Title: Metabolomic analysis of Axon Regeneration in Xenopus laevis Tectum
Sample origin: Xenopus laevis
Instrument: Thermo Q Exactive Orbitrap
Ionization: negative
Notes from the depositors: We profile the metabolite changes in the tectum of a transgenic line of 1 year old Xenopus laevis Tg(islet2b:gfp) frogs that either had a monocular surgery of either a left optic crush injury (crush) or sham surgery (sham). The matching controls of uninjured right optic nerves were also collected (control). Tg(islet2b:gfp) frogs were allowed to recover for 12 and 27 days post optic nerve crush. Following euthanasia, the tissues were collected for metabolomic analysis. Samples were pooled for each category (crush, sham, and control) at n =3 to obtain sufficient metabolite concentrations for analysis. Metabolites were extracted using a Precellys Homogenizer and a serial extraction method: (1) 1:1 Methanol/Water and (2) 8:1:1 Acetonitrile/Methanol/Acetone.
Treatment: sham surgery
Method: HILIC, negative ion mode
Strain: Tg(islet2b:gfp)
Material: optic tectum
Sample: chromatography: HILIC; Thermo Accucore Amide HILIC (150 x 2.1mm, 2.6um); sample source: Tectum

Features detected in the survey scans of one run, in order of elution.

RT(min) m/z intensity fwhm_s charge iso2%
2.89 220.9895 3.9e4 31 - -
2.91 148.0065 6.8e5 70 - -
2.91 84.9499 5.9e5 16 - -
2.91 131.0340 1.8e5 12 - -
2.91 218.9924 1.8e5 25 - -
2.91 135.9700 1.5e5 14 - -
2.91 105.0446 8.6e4 13 - -
2.91 102.9556 8.5e4 35 - -
2.91 700.5304 7.6e4 12 - -
2.91 140.9118 5.3e4 18 - -
2.91 132.9533 4.3e4 19 - -
2.92 172.0838 5.5e5 23 - -
2.94 135.8938 7.2e5 5 - -
2.94 193.8151 5.3e5 9 - -
2.94 160.8411 1.8e5 20 - -
2.94 156.0559 1.8e5 8 - -
2.94 162.8381 1.7e5 17 - -
2.94 182.8787 1.3e5 18 - -
2.94 345.1836 1.2e5 30 1 -
2.94 172.0933 1.2e5 21 - -
2.94 203.7987 9.2e4 22 - -
2.94 87.7255 3.3e4 17 - -
2.96 302.0651 2.2e5 16 1 43
2.96 188.8970 1.9e5 7 - -
2.96 190.8940 1.2e5 10 - -
2.96 128.9585 1.1e5 21 - -
2.96 167.9311 6.9e4 17 - -
2.96 157.8618 6.6e4 30 - -
2.96 162.9020 6.0e4 36 - -
2.96 92.9268 4.2e4 23 - -
2.98 135.9700 1.3e5 7 - -
2.98 209.0678 4.8e4 12 - -
2.98 195.8053 4.3e4 16 - -
2.98 171.8305 3.5e4 19 - -
2.99 174.0940 4.6e5 104 - -
2.99 137.8909 3.2e5 6 - -
2.99 156.0558 2.7e5 5 1 -
2.99 99.9246 2.0e5 9 - -
2.99 173.1077 1.8e5 106 1 -
2.99 160.9348 1.1e5 36 - -
2.99 307.9903 7.9e4 8 - -
2.99 164.0040 7.8e4 7 - -
2.99 182.9879 7.2e4 10 - -
2.99 164.8353 5.8e4 30 - -
2.99 242.1663 5.2e4 24 - -
2.99 294.1796 4.1e4 46 - -
2.99 146.9650 3.9e4 22 - -
2.99 215.1318 3.6e4 14 - -
2.99 218.8170 3.5e4 13 - -
2.99 381.1606 3.4e4 44 - -
3.01 185.0216 5.1e5 10 - -
3.01 140.9851 4.1e5 5 - -
3.01 212.0409 4.5e4 35 - -
3.01 128.9319 4.0e4 76 - -
3.03 149.0447 4.4e5 34 - -
3.03 233.0069 4.8e4 17 - -
3.03 922.5617 3.8e4 15 1 -
3.03 195.8055 3.6e4 15 - -
3.05 172.0911 6.3e5 15 - -
3.05 193.8151 5.8e5 12 - -
3.05 198.8080 3.1e5 22 - -
3.05 196.8109 2.2e5 8 - -
3.05 167.8360 2.0e5 18 - -
3.05 162.8380 1.5e5 6 - -
3.05 178.9767 8.6e4 21 - -
3.05 71.0125 6.9e4 41 - -
3.05 144.9254 6.9e4 16 - -
3.05 197.8125 6.6e4 14 - -
3.05 164.8353 6.2e4 4 - -
3.05 246.1249 5.6e4 10 - -
3.05 201.1160 3.8e4 66 - -
3.06 234.9875 4.8e5 23 1 34
3.06 877.5810 8.6e4 14 - -
3.06 126.9349 6.0e4 85 - -
3.06 164.0556 3.3e4 15 - -
3.08 105.0182 6.2e5 16 1 -
3.08 185.0216 4.9e5 10 1 34
3.08 152.0286 3.4e5 23 - -
3.08 82.9707 2.0e5 20 - -
3.08 131.0340 1.8e5 15 - -
3.08 854.5939 4.9e4 21 - -
3.08 136.1065 4.8e4 8 - -
3.08 842.5308 3.9e4 12 - -
3.08 867.5523 3.7e4 14 - -
3.08 119.0339 3.3e4 24 - -
3.08 112.0505 3.3e4 29 - -
3.08 303.0599 3.3e4 13 - -
3.10 111.0189 3.1e5 13 1 24
3.10 227.0156 3.9e4 43 - -
3.10 768.5145 3.7e4 7 - -
3.12 134.0462 6.1e5 4 - -
3.12 824.5464 1.7e5 23 1 -
3.12 876.5776 1.3e5 16 - -
3.12 878.5939 1.2e5 17 1 -
3.12 250.9515 9.1e4 5 - -
3.12 300.0411 6.4e4 12 - -
3.12 816.5334 3.3e4 18 - -
3.13 850.5620 4.7e5 21 1 19
3.13 132.9225 4.2e5 5 - -
3.13 135.8938 2.4e5 4 - -
3.13 826.5625 2.3e5 22 1 16
3.13 162.8381 1.2e5 6 - -
3.13 840.5331 1.0e5 13 1 -
3.13 171.8313 7.3e4 15 - -
3.13 246.9475 6.1e4 8 - -
3.13 196.0539 5.5e4 34 - -
3.13 848.5462 5.3e4 17 1 -
3.13 90.9867 4.0e4 8 - -
3.13 151.0285 3.4e4 10 - -
3.15 105.0446 8.5e4 5 - -
3.15 91.0111 7.6e4 7 - -
3.15 172.0651 6.4e4 16 - -
3.15 793.5365 5.9e4 37 - -
3.15 173.0941 4.9e4 3 - -
3.15 855.5963 3.3e4 20 - -
3.17 136.8913 2.0e5 5 - -
3.17 106.0399 1.3e5 7 - -
3.17 83.0238 9.1e4 7 - -
3.17 152.0223 8.3e4 28 - -
3.17 91.0254 5.7e4 4 - -
3.17 151.0220 5.2e4 9 - -
3.17 788.5827 5.2e4 27 - -
3.17 90.9795 4.6e4 7 - -
3.19 84.9499 3.8e5 10 - -
3.19 187.0023 1.8e5 23 - -
3.19 830.5936 7.5e4 35 1 -
3.20 134.8650 7.7e4 14 - -
3.20 188.9994 5.8e4 25 - -
3.22 105.0446 1.0e5 7 - -
3.22 103.0025 6.2e4 26 - -
3.24 802.5620 2.1e5 34 - -
3.24 91.0117 6.6e4 6 - -
3.26 132.9225 6.1e5 7 - -
3.26 142.9281 3.1e5 13 - -
3.26 137.8909 1.4e5 13 - -
3.26 90.9928 4.9e4 5 - -
3.26 243.9529 3.3e4 68 - -
3.27 105.0182 6.4e5 7 - -
3.27 90.9939 9.6e4 6 - -
3.27 778.5519 7.8e4 18 - -
3.27 774.5306 7.7e4 27 - -
3.27 91.0109 6.9e4 12 - -
3.27 91.0120 3.8e4 16 - -
3.27 89.3987 3.7e4 13 - -
3.29 803.5653 1.0e5 26 - -
3.29 265.0193 4.4e4 16 - -
3.29 807.5869 3.7e4 24 - -
3.31 172.0837 4.5e5 15 - -
3.31 135.8938 3.8e5 13 1 -
3.31 167.8360 3.0e5 12 - -
3.31 132.8992 1.6e5 8 - -
3.31 99.9246 1.0e5 10 - -
3.33 172.0911 3.4e5 15 - -
3.33 136.8914 1.9e5 6 - -
3.33 791.6017 8.7e4 30 1 -
3.33 832.6091 4.1e4 21 1 -
3.33 775.5340 3.9e4 26 - -
3.34 214.0215 4.1e5 28 1 -
3.34 84.9499 4.1e5 7 - -
3.34 185.0217 3.8e5 10 - -
3.34 235.0836 3.5e5 29 - -
3.34 256.0496 2.6e5 26 - -
3.34 210.0614 1.7e5 25 1 -
3.34 258.0467 9.3e4 25 - -
3.34 209.0678 5.6e4 24 - -
3.36 145.9227 6.8e5 14 - -
3.36 132.9225 3.8e5 5 - -
3.36 259.9632 1.8e5 14 - -
3.36 146.9210 1.7e5 13 - -
3.36 779.5667 9.1e4 25 - -
3.36 246.9475 7.6e4 13 - -
3.36 232.9318 4.8e4 15 - -
3.36 790.5616 4.4e4 35 - -
3.38 245.9474 5.9e5 23 1 -
3.38 113.9251 2.9e5 13 - -
3.38 158.9383 2.5e5 14 - -
3.38 135.0749 1.2e5 7 - -
3.38 821.5676 5.6e4 24 1 -
3.40 794.5495 1.2e5 32 - -
3.40 766.5173 1.1e5 35 - -
3.40 172.0553 4.7e4 5 - -
3.40 796.5451 4.0e4 30 - -
3.41 778.5631 1.7e5 24 - -
3.41 790.5984 1.6e5 30 - -
3.41 806.5839 1.5e5 28 - -
3.41 172.1173 4.1e4 14 - -
3.43 84.9499 3.9e5 4 - -
3.43 132.8669 2.5e5 9 - -
3.43 134.8639 1.6e5 17 - -
3.43 762.5671 5.1e4 32 - -
3.45 132.9225 3.2e5 4 - -
3.45 174.0945 2.7e5 5 - -
3.47 105.0182 6.7e5 12 - -
3.47 189.9310 1.5e5 19 - -
3.47 130.9563 9.5e4 7 - -
3.47 90.9934 8.8e4 8 - -
3.47 795.5526 6.5e4 35 - -
3.47 780.5689 4.3e4 38 - -
3.47 90.9867 4.2e4 7 - -
3.48 131.0344 7.6e4 5 - -
